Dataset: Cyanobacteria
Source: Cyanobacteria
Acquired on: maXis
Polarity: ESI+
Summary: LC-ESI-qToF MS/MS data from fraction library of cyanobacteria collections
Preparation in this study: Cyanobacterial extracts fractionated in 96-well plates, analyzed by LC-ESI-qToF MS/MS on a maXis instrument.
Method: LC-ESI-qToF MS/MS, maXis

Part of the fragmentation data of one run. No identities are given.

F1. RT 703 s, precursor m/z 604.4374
[602.611,140];[602.473,156];[601.437,172];[566.888,159];[520.569,197];[508.536,175];[457.146,140];[439.493,144];[430.907,137];[419.167,144];[394.274,190];[393.266,359];[235.186,262];[234.183,999];[226.950,253];[180.105,178];[158.966,134];[150.104,187]

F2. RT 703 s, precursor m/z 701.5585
[636.415,82];[632.496,113];[498.900,284];[492.389,89];[491.385,142];[490.385,999];[430.914,702];[376.320,66];[376.245,67];[368.156,84];[362.926,216];[362.852,66];[309.273,70];[297.229,65];[251.171,63];[227.958,111];[226.951,834];[158.964,323]

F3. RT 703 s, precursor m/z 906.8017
[903.671,98];[903.534,126];[872.844,84];[838.823,186];[770.851,168];[634.875,226];[566.893,138];[498.903,144];[430.915,92];[420.897,94];[362.921,134];[294.940,94];[291.193,101];[227.960,132];[226.952,999];[158.964,274];[130.060,90];[111.089,105]

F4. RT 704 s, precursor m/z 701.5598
[698.987,125];[634.879,143];[633.484,182];[566.893,228];[498.904,180];[492.389,290];[491.392,386];[490.387,999];[431.908,88];[430.914,609];[425.890,86];[404.266,99];[376.253,110];[362.926,246];[339.268,92];[228.958,83];[226.952,696];[158.963,268]

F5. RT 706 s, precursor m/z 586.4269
[584.861,171];[584.464,167];[584.378,226];[583.436,133];[582.726,106];[378.252,122];[362.930,226];[361.257,245];[360.252,999];[338.266,283];[333.210,108];[311.925,106];[251.162,106];[226.949,381];[159.121,151];[158.117,245];[156.828,133];[140.107,371]

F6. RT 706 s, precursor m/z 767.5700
[765.556,185];[765.496,164];[723.393,93];[702.862,207];[700.447,106];[657.673,99];[634.969,97];[634.873,269];[566.887,292];[498.903,313];[430.912,471];[405.848,87];[362.923,462];[299.316,100];[226.952,999];[162.994,89];[158.961,180];[121.104,102]

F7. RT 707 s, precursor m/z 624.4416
[622.681,201];[622.426,220];[622.393,145];[621.889,144];[621.420,158];[584.489,162];[583.477,557];[582.483,266];[581.482,485];[488.868,160];[362.923,127];[361.254,140];[360.251,999];[338.268,214];[311.295,127];[282.309,127];[226.952,272];[158.118,306]

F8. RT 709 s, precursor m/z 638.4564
[636.454,223];[634.489,162];[430.911,249];[378.254,543];[377.247,215];[376.244,156];[362.930,247];[362.259,191];[361.251,169];[360.249,999];[338.274,238];[299.194,126];[294.938,134];[226.947,253];[180.097,264];[158.965,241];[158.116,563];[140.105,479]

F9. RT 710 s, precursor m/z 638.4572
[636.455,321];[430.911,223];[398.360,57];[379.257,82];[378.252,140];[377.247,160];[376.240,105];[362.923,229];[362.253,58];[361.248,215];[360.250,999];[338.269,219];[226.951,209];[159.121,75];[158.965,60];[158.116,229];[141.108,63];[140.106,266]

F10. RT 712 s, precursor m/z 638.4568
[636.459,517];[569.376,122];[537.606,127];[430.916,338];[378.259,140];[377.243,154];[362.925,326];[361.255,634];[360.249,999];[354.265,201];[339.276,193];[226.952,384];[174.122,118];[163.149,208];[158.966,191];[158.117,289];[140.157,137];[140.107,406]

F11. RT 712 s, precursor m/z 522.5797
[520.588,666];[520.548,999];[519.838,586];[519.510,586];[499.731,559];[498.250,733];[488.850,559];[488.317,666];[484.489,586];[388.867,599];[386.199,693];[379.908,572];[330.859,586];[320.883,612];[293.088,572];[270.317,959];[226.951,972];[184.885,733]

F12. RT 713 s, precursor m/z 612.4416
[610.658,65];[610.577,63];[610.464,64];[609.673,86];[608.674,54];[362.931,59];[362.259,71];[361.255,287];[360.253,999];[338.267,161];[231.923,58];[226.952,141];[159.127,54];[158.968,89];[158.119,318];[140.108,174];[135.133,64];[135.010,55]

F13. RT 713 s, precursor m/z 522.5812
[520.584,999];[519.354,765];[456.826,532];[453.161,480];[445.797,467];[439.157,454];[367.139,493];[362.982,532];[328.237,571];[320.860,895];[284.307,532];[282.317,467];[270.314,765];[240.262,532];[216.927,467];[184.891,856];[158.967,934];[144.980,467]

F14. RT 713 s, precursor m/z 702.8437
[699.565,104];[634.869,89];[567.900,72];[566.896,255];[512.287,92];[499.905,128];[498.903,136];[494.562,79];[442.299,74];[430.918,793];[377.249,81];[376.248,165];[362.929,170];[359.242,89];[352.895,76];[227.956,104];[226.952,999];[158.966,369]

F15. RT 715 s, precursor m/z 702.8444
[636.425,102];[568.293,96];[566.896,298];[499.908,96];[498.905,176];[434.323,100];[430.915,914];[418.293,98];[377.253,137];[376.249,417];[362.928,241];[358.208,115];[338.272,102];[321.353,100];[237.202,106];[226.953,999];[159.962,96];[158.962,356]

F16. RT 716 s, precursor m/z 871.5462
[702.858,188];[635.871,110];[634.881,169];[605.511,137];[595.273,159];[594.280,195];[593.273,999];[592.262,545];[566.888,281];[534.254,237];[533.255,374];[498.898,261];[430.914,418];[376.277,159];[363.227,107];[362.929,151];[226.951,513];[158.961,293]

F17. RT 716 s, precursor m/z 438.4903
[392.936,816];[371.162,795];[301.140,856];[284.302,999];[221.935,754];[186.218,734];[96.921,775]

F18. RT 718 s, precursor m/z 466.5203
[464.525,324];[464.419,519];[463.797,648];[463.745,648];[463.471,467];[453.371,506];[448.207,454];[362.922,363];[265.963,467];[229.039,493];[226.951,999];[159.972,441];[158.964,869];[129.981,480]

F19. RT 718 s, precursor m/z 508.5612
[506.561,711];[506.388,361];[471.726,412];[464.545,453];[453.795,371];[437.248,422];[394.956,433];[378.916,361];[371.160,587];[306.818,525];[270.323,433];[257.280,515];[256.298,453];[256.257,999];[249.144,361];[227.950,371];[146.079,392];[102.087,412]

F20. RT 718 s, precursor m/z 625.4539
[623.462,81];[622.379,79];[584.476,101];[583.489,237];[582.483,186];[581.484,252];[378.254,221];[361.250,198];[360.252,999];[339.274,98];[338.270,137];[312.296,102];[282.314,105];[235.125,78];[226.952,136];[158.118,306];[140.107,112];[112.111,122]

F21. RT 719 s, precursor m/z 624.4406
[621.549,32];[621.420,40];[583.482,40];[582.486,170];[581.483,176];[420.882,50];[378.264,93];[362.927,41];[362.254,38];[361.255,365];[360.253,999];[338.268,153];[311.296,57];[226.953,83];[180.102,50];[158.119,264];[140.106,136];[112.114,35]

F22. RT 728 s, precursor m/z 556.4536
[554.872,808];[554.601,363];[554.365,747];[526.307,404];[509.556,414];[494.470,444];[431.930,363];[420.973,414];[354.895,444];[255.278,424];[254.287,454];[240.915,424];[227.252,444];[226.949,999];[218.916,414];[216.922,404];[162.940,414];[145.098,374]

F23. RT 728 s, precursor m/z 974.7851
[907.675,91];[838.829,156];[770.844,505];[703.860,177];[702.855,199];[673.898,91];[648.473,106];[634.865,114];[566.864,127];[494.568,116];[430.910,182];[419.235,89];[362.925,270];[294.938,226];[234.145,93];[228.954,118];[227.006,91];[226.951,999]

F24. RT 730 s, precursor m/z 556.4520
[554.870,999];[554.520,481];[554.412,518];[554.361,542];[517.672,518];[508.542,456];[480.357,592];[472.818,555];[357.149,542];[317.226,715];[294.943,481];[284.809,616];[270.267,456];[249.935,456];[226.951,974];[216.922,456];[184.083,518];[105.078,555]

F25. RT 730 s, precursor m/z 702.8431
[699.438,77];[637.397,84];[566.922,111];[566.884,230];[498.899,176];[490.403,86];[432.917,77];[431.918,144];[430.911,796];[382.195,71];[377.266,80];[362.925,366];[353.072,99];[345.169,71];[294.939,87];[227.959,105];[226.950,999];[158.962,463]

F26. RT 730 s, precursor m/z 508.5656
[505.524,796];[505.436,621];[492.534,621];[438.342,513];[437.342,500];[371.161,850];[362.919,607];[358.263,675];[334.350,634];[310.828,486];[284.288,500];[271.311,526];[257.260,567];[256.261,999];[243.940,500];[226.956,540];[158.965,580];[146.119,688]

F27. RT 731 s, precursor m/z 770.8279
[767.171,107];[706.618,208];[702.857,133];[634.872,245];[568.892,95];[566.887,458];[515.247,129];[499.897,97];[498.901,680];[483.082,74];[438.278,77];[431.916,133];[430.914,316];[362.926,357];[227.951,84];[226.950,999];[158.967,188];[94.077,80]

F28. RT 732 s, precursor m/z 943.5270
[941.594,111];[770.839,103];[669.101,103];[666.268,150];[665.261,362];[621.271,210];[616.292,107];[616.226,210];[615.213,101];[590.244,121];[578.795,103];[571.223,174];[545.250,142];[535.239,107];[430.910,188];[362.921,198];[226.950,999];[158.963,184]

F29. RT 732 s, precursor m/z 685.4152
[682.467,473];[681.317,254];[669.271,223];[664.453,368];[628.662,228];[566.895,223];[430.919,399];[429.092,245];[379.918,464];[362.923,250];[347.233,285];[306.314,215];[294.930,254];[226.948,999];[159.966,228];[158.964,355]

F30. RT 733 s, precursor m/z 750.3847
[747.862,29];[747.817,24];[747.016,22];[746.837,33];[713.383,41];[712.380,231];[711.377,458];[710.381,552];[709.376,999];[695.342,32];[694.348,24];[693.349,66];[685.425,34];[655.314,25];[653.307,25];[515.890,23];[362.923,41];[226.951,90]

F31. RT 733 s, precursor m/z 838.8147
[836.621,72];[770.858,101];[706.617,66];[702.857,351];[634.875,267];[566.887,511];[499.901,80];[498.897,136];[466.533,69];[431.916,66];[430.908,219];[362.926,193];[294.934,117];[291.200,66];[228.951,91];[226.950,999];[158.983,65];[158.963,114]

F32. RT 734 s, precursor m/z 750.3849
[747.844,23];[713.377,36];[712.378,219];[711.375,487];[710.380,452];[709.518,26];[709.375,999];[696.355,21];[695.348,25];[694.337,28];[693.341,62];[686.435,44];[685.428,75];[447.902,24];[226.950,40]

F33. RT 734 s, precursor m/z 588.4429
[555.343,56];[378.258,77];[362.260,58];[361.250,261];[360.248,999];[339.265,64];[338.264,143];[320.253,53];[181.097,55];[180.098,182];[160.121,73];[159.120,83];[158.116,512];[141.129,51];[141.106,80];[140.106,492];[139.817,53];[113.120,53]

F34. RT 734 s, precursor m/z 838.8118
[835.630,66];[780.733,68];[770.858,95];[704.864,75];[702.849,170];[701.401,66];[634.876,129];[567.887,105];[566.888,219];[498.898,151];[430.913,266];[362.926,154];[227.957,82];[226.950,999];[178.141,72];[173.083,79];[158.963,204];[149.144,65]

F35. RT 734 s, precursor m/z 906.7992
[904.560,112];[903.556,134];[887.523,140];[886.541,189];[770.845,230];[766.875,108];[702.854,255];[686.432,147];[634.878,187];[583.885,132];[566.877,180];[498.900,125];[430.905,257];[362.922,283];[294.934,149];[249.208,110];[226.951,999];[158.963,178]

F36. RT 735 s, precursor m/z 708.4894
[706.453,97];[705.470,96];[665.463,131];[664.453,399];[663.452,858];[608.402,111];[607.386,160];[552.330,125];[551.325,590];[496.266,237];[495.264,999];[440.198,154];[439.202,281];[404.929,103];[383.133,99];[346.168,97];[290.107,141];[146.120,87]

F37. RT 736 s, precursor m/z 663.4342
[661.508,339];[661.454,319];[660.509,411];[609.391,270];[608.398,339];[607.385,661];[551.329,394];[496.267,434];[495.264,999];[440.206,394];[439.205,828];[430.911,582];[362.922,335];[361.253,342];[360.247,651];[338.269,332];[327.092,256];[158.963,302]

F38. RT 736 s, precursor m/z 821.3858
[787.458,92];[686.941,76];[686.437,483];[685.432,999];[684.934,104];[650.468,78];[583.884,98];[550.006,92];[514.887,76];[488.334,114];[346.242,78];[226.950,178];[163.143,76];[163.119,156];[162.110,134];[161.107,232];[158.962,138];[157.097,78]

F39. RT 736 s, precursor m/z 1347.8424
[1178.775,37];[1033.237,36];[992.859,36];[990.991,35];[698.313,35];[687.447,166];[686.434,487];[685.433,999];[663.933,37];[634.867,52];[526.280,35];[488.787,36];[468.285,35];[447.902,37];[401.935,38];[362.928,52];[226.952,79];[184.894,35]

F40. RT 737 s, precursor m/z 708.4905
[706.620,82];[706.414,70];[705.429,127];[704.423,65];[665.463,109];[664.453,502];[663.452,999];[608.385,79];[607.392,203];[552.331,142];[551.328,284];[496.269,155];[495.265,473];[440.207,41];[439.201,125];[430.912,48];[362.919,44];[226.953,82]

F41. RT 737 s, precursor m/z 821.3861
[818.763,90];[687.443,124];[686.439,453];[685.434,999];[603.422,78];[515.877,88];[495.282,81];[447.903,92];[343.143,80];[335.276,95];[278.217,76];[226.950,176];[164.141,100];[162.116,76];[161.139,86];[161.105,114];[159.094,76];[158.958,86]

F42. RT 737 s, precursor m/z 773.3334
[730.621,96];[634.878,142];[566.886,91];[515.243,113];[498.896,147];[474.075,141];[473.073,142];[430.913,297];[417.003,150];[362.923,173];[294.936,91];[227.952,112];[226.951,999];[200.950,98];[158.963,180];[113.083,81];[109.081,124];[108.083,146]

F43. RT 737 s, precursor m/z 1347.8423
[1193.784,53];[932.735,51];[847.794,57];[712.343,53];[702.873,68];[687.584,59];[687.441,141];[686.546,52];[686.433,391];[685.571,53];[685.534,60];[685.433,999];[634.864,51];[566.899,100];[498.900,102];[430.914,119];[226.948,141];[158.966,59]

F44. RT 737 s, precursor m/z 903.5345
[887.554,166];[886.559,205];[885.553,267];[838.822,136];[826.522,155];[825.529,185];[809.525,110];[770.844,180];[702.865,243];[634.873,293];[566.886,112];[533.251,104];[498.899,116];[430.912,170];[362.919,134];[294.936,114];[226.950,999];[116.067,124]

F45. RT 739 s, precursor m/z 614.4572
[612.458,286];[611.499,181];[584.397,163];[493.555,135];[437.186,166];[378.255,184];[362.258,144];[361.251,347];[360.248,999];[344.833,178];[339.269,138];[338.271,203];[276.956,138];[243.944,166];[226.953,264];[158.117,440];[140.104,464];[113.118,181]

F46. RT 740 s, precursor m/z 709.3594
[707.634,153];[706.428,135];[705.432,163];[665.455,265];[664.454,602];[663.449,999];[639.480,123];[608.398,190];[607.382,279];[575.129,106];[552.331,247];[551.324,430];[497.271,98];[496.266,402];[495.265,643];[440.198,97];[439.204,256];[383.140,127]

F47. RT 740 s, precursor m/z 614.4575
[612.587,126];[498.897,74];[379.272,85];[378.260,168];[362.936,74];[361.252,367];[360.249,999];[338.266,107];[252.209,78];[240.171,76];[226.955,95];[184.885,71];[181.158,235];[180.095,137];[159.123,111];[158.116,735];[140.105,512];[111.078,73]

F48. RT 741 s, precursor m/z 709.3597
[707.474,184];[706.633,294];[706.429,449];[705.481,158];[705.430,240];[693.342,182];[664.452,307];[663.450,999];[608.389,222];[607.388,222];[551.327,798];[496.269,182];[495.265,588];[439.201,248];[430.912,174];[242.929,174];[226.953,206];[158.966,267]

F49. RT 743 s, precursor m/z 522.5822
[520.580,523];[520.554,333];[519.556,333];[512.499,390];[486.544,428];[416.419,400];[386.233,400];[385.990,333];[320.860,267];[301.170,343];[295.169,390];[271.318,428];[270.314,999];[263.148,362];[226.954,590];[184.894,381];[182.892,314];[155.112,343]

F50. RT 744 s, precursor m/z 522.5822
[520.576,999];[520.400,400];[519.358,505];[501.092,400];[471.106,421];[456.834,558];[454.833,379];[384.967,379];[330.850,452];[320.863,400];[320.774,400];[311.257,421];[286.319,452];[247.124,452];[193.985,421];[185.891,452];[169.219,379];[135.002,421]

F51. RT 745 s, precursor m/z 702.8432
[634.867,76];[566.888,230];[498.899,211];[431.912,107];[430.914,872];[362.928,468];[361.139,83];[348.074,98];[345.157,167];[317.868,74];[294.935,122];[289.105,122];[226.951,999];[159.971,90];[158.965,397];[147.117,76];[116.969,78];[67.087,69]

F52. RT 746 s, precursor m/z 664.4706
[662.610,66];[662.515,95];[661.513,95];[661.448,76];[498.898,101];[430.914,285];[378.251,65];[377.250,113];[376.248,174];[362.926,199];[362.259,79];[361.259,189];[360.251,999];[338.268,131];[226.953,262];[180.100,87];[158.118,104];[140.107,125]

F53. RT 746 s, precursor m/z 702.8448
[635.622,111];[634.878,123];[566.893,332];[498.901,194];[478.816,105];[432.922,107];[430.915,761];[401.221,116];[362.927,409];[346.170,94];[345.161,151];[289.097,122];[227.953,114];[226.953,999];[161.076,122];[158.964,639];[147.120,105];[136.115,98]

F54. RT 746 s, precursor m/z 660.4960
[657.520,156];[629.414,105];[556.511,120];[495.267,107];[377.283,103];[377.243,297];[376.246,999];[360.253,613];[358.228,129];[334.275,105];[309.263,103];[226.950,178];[202.134,127];[181.154,138];[180.099,156];[158.973,127];[158.119,123];[140.108,156]
